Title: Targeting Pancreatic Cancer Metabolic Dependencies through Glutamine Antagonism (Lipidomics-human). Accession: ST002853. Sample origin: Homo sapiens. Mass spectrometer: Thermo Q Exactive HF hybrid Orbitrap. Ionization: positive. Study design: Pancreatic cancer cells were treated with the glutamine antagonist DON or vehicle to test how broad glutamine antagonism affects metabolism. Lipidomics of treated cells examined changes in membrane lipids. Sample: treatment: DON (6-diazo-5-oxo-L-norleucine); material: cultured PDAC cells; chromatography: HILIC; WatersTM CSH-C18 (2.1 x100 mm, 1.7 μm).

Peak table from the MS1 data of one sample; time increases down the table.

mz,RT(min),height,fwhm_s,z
161.6233,9.65,4.5e4,14,-
162.6034,9.65,3.8e4,14,-
252.0490,9.65,2.6e4,14,-
217.1067,9.65,2.6e4,26,-
102.0919,9.67,1.8e5,8,-
371.1125,9.67,1.2e5,13,1
77.7300,9.67,7.6e4,9,-
77.7193,9.67,4.4e4,17,-
301.0469,9.67,3.6e4,12,-
344.0903,9.69,9.5e4,12,1
121.4923,9.69,8.8e4,8,-
77.7528,9.69,6.2e4,11,-
233.0631,9.69,6.1e4,17,-
162.9291,9.69,5.9e4,20,-
95.0862,9.69,2.8e4,33,-
121.9582,9.71,1.7e5,111,-
146.0855,9.71,1.3e5,9,-
163.0536,9.71,6.4e4,45,-
103.0395,9.71,5.8e4,16,-
125.9538,9.71,5.6e4,33,-
163.0777,9.71,5.2e4,7,-
87.0448,9.71,4.7e4,12,-
121.4259,9.71,4.3e4,7,-
144.9277,9.71,2.6e4,22,-
163.1100,9.74,1.5e5,13,-
121.4932,9.74,1.0e5,16,-
123.9550,9.74,9.2e4,47,-
98.9847,9.74,9.2e4,12,-
156.0770,9.74,7.6e4,47,-
164.0671,9.74,6.7e4,33,-
96.9579,9.74,5.3e4,27,-
137.9841,9.74,4.4e4,25,-
77.7188,9.74,3.8e4,12,-
173.0213,9.74,3.8e4,11,-
291.0212,9.74,3.0e4,13,-
258.1196,9.74,2.7e4,13,-
161.6250,9.74,2.6e4,10,-
269.0394,9.76,8.3e4,12,-
234.9977,9.76,7.5e4,11,-
202.9218,9.76,2.9e4,14,-
283.1226,9.76,2.6e4,24,-
161.6618,9.76,2.5e4,12,-
112.1125,9.78,1.8e5,104,-
165.1137,9.78,4.4e4,35,-
77.7307,9.78,3.7e4,9,-
230.0424,9.78,2.8e4,12,-
160.1699,9.78,2.7e4,13,-
162.6044,9.78,2.6e4,8,-
171.1381,9.78,2.4e4,28,-
277.0891,9.80,1.7e5,14,1
203.1026,9.80,9.8e4,16,-
256.9795,9.80,6.8e4,13,-
146.0867,9.80,6.5e4,17,-
134.1178,9.80,6.1e4,45,-
254.0692,9.80,5.6e4,18,-
171.9596,9.80,4.2e4,20,-
77.7301,9.80,4.1e4,16,-
150.0777,9.80,3.6e4,18,-
128.9538,9.84,2.2e5,22,-
214.9604,9.86,4.2e4,14,-
262.1285,9.86,3.1e4,14,-
120.0811,9.89,1.6e5,5,-
146.1653,9.89,9.7e4,48,-
145.0998,9.89,6.0e4,4,-
118.0655,9.89,5.8e4,13,-
98.0719,9.89,3.5e4,30,-
130.0680,9.89,2.5e4,5,-
204.1232,9.89,2.5e4,18,-
385.1284,9.91,1.6e5,21,1
172.1209,9.91,1.4e5,14,2
343.2335,9.91,9.3e4,17,1
219.0268,9.91,6.6e4,23,-
301.1130,9.91,5.3e4,14,-
303.1099,9.91,5.1e4,11,-
337.0893,9.91,4.4e4,13,-
121.4454,9.91,3.7e4,9,-
145.9860,9.91,3.0e4,10,-
155.1545,9.93,1.4e5,29,-
192.9787,9.93,8.7e4,14,-
175.1081,9.93,7.8e4,17,-
140.0021,9.93,7.7e4,13,-
339.0864,9.93,6.6e4,13,-
181.0288,9.93,5.2e4,15,-
322.1062,9.93,3.9e4,18,-
341.0846,9.93,3.7e4,11,-
102.0555,9.93,3.6e4,15,-
152.0022,9.93,2.8e4,14,-
193.0288,9.93,2.6e4,17,-
75.0271,9.93,2.4e4,14,-
170.0926,9.96,2.3e5,29,-
224.1131,9.96,1.1e5,15,1
160.1084,9.96,9.2e4,15,-
202.9999,9.96,7.4e4,9,-
172.0674,9.96,4.2e4,14,-
74.0245,9.96,3.3e4,13,-
307.0262,9.96,3.1e4,15,-
166.0916,9.96,2.8e4,14,-
166.0146,9.96,2.7e4,14,-
182.9479,9.99,4.6e4,15,-
435.0574,9.99,2.9e4,9,-
190.1076,10.01,1.3e5,88,1
180.9509,10.01,5.3e4,13,-
284.1966,10.03,4.7e4,17,-
203.1065,10.03,2.9e4,10,-
312.9526,10.06,5.7e4,8,-
296.0207,10.06,5.6e4,11,-
314.9494,10.06,3.6e4,10,-
406.1315,10.06,2.4e4,14,-
289.0486,10.08,4.5e4,23,-
362.1009,10.08,2.5e4,9,-
247.0789,10.10,1.8e5,10,1
198.0975,10.10,1.3e5,8,-
145.0498,10.10,1.2e5,18,-
127.0393,10.10,1.1e5,20,-
212.0391,10.10,1.1e5,20,-
127.1233,10.10,1.1e5,20,-
174.0335,10.10,3.0e4,38,-
121.4927,10.10,2.4e4,8,-
264.1077,10.12,1.2e5,13,1
300.1651,10.12,6.3e4,10,-
194.0967,10.12,5.3e4,77,-
384.1495,10.14,4.6e4,13,-
199.1807,10.14,3.0e4,37,-
99.0446,10.14,2.9e4,34,-
186.0764,10.14,2.8e4,17,-
301.0744,10.14,2.6e4,9,-
231.8747,10.14,2.5e4,24,-
100.0763,10.17,1.3e5,17,-
302.0709,10.17,1.1e5,10,-
204.0870,10.17,6.8e4,18,-
138.0552,10.17,4.4e4,20,-
230.1137,10.17,2.8e4,17,-
118.0655,10.17,2.8e4,20,-
242.1235,10.20,8.6e4,13,-
171.0656,10.20,5.5e4,12,-
255.1074,10.20,3.4e4,12,-
81.0343,10.20,3.3e4,16,-
247.1289,10.20,2.7e4,16,-
272.1337,10.20,2.7e4,12,-
222.0974,10.20,2.6e4,14,-
212.1511,10.22,1.2e5,18,1
117.0663,10.22,3.6e4,15,-
87.0448,10.22,2.9e4,18,-
115.9579,10.25,1.7e5,20,-
212.0406,10.25,1.2e5,7,-
168.0770,10.25,9.6e4,13,-
212.1526,10.25,8.9e4,9,1
177.0438,10.25,4.9e4,12,-
179.0408,10.25,4.8e4,12,-
147.0225,10.25,4.0e4,17,-
380.1115,10.25,3.9e4,15,-
336.0529,10.25,3.2e4,12,-
717.0603,10.25,2.6e4,11,-
158.9813,10.27,1.8e5,18,-
207.0978,10.27,8.8e4,16,-
111.0445,10.27,8.6e4,16,-
338.0500,10.27,8.6e4,11,-
224.2122,10.27,7.6e4,54,1
340.0470,10.27,6.0e4,12,-
713.0659,10.27,5.8e4,11,-
174.9949,10.27,5.3e4,20,-
711.0692,10.27,5.1e4,12,-
313.9829,10.27,4.9e4,13,1
168.9609,10.27,4.9e4,18,-
715.0633,10.27,4.6e4,11,-
308.0906,10.27,3.7e4,15,-
391.9602,10.27,3.3e4,13,-
231.0978,10.27,2.9e4,17,-
292.1026,10.27,2.5e4,16,-
117.9549,10.30,4.0e4,18,-
69.0344,10.30,4.0e4,35,-
209.9879,10.30,3.7e4,17,-
212.1486,10.30,3.2e4,11,-
233.8718,10.30,2.7e4,23,-
170.9580,10.30,2.7e4,18,-
304.0864,10.32,8.1e4,10,-
287.0597,10.32,7.0e4,10,-
165.0760,10.32,6.6e4,10,-
83.0499,10.32,5.3e4,13,-
147.0654,10.32,4.5e4,11,-
247.0748,10.32,4.4e4,14,-
310.1129,10.32,3.6e4,10,-
121.4489,10.32,2.8e4,24,-
129.0549,10.34,1.2e5,10,-
214.9427,10.34,5.1e4,23,-
216.9398,10.34,3.8e4,23,-
132.0658,10.34,3.1e4,16,-
332.1175,10.34,2.5e4,10,-
80.9487,10.36,1.1e5,32,-
198.1240,10.36,4.7e4,29,-
82.9457,10.36,3.9e4,35,-
90.0557,10.36,3.2e4,14,-
212.1517,10.39,7.8e4,16,-
173.9164,10.39,5.7e4,24,-
175.9134,10.39,3.1e4,25,-
258.0738,10.39,2.4e4,12,-
230.0426,10.41,2.7e4,16,-
349.1174,10.43,2.0e5,31,1
213.0159,10.43,3.9e4,14,-
130.0865,10.43,2.7e4,80,-
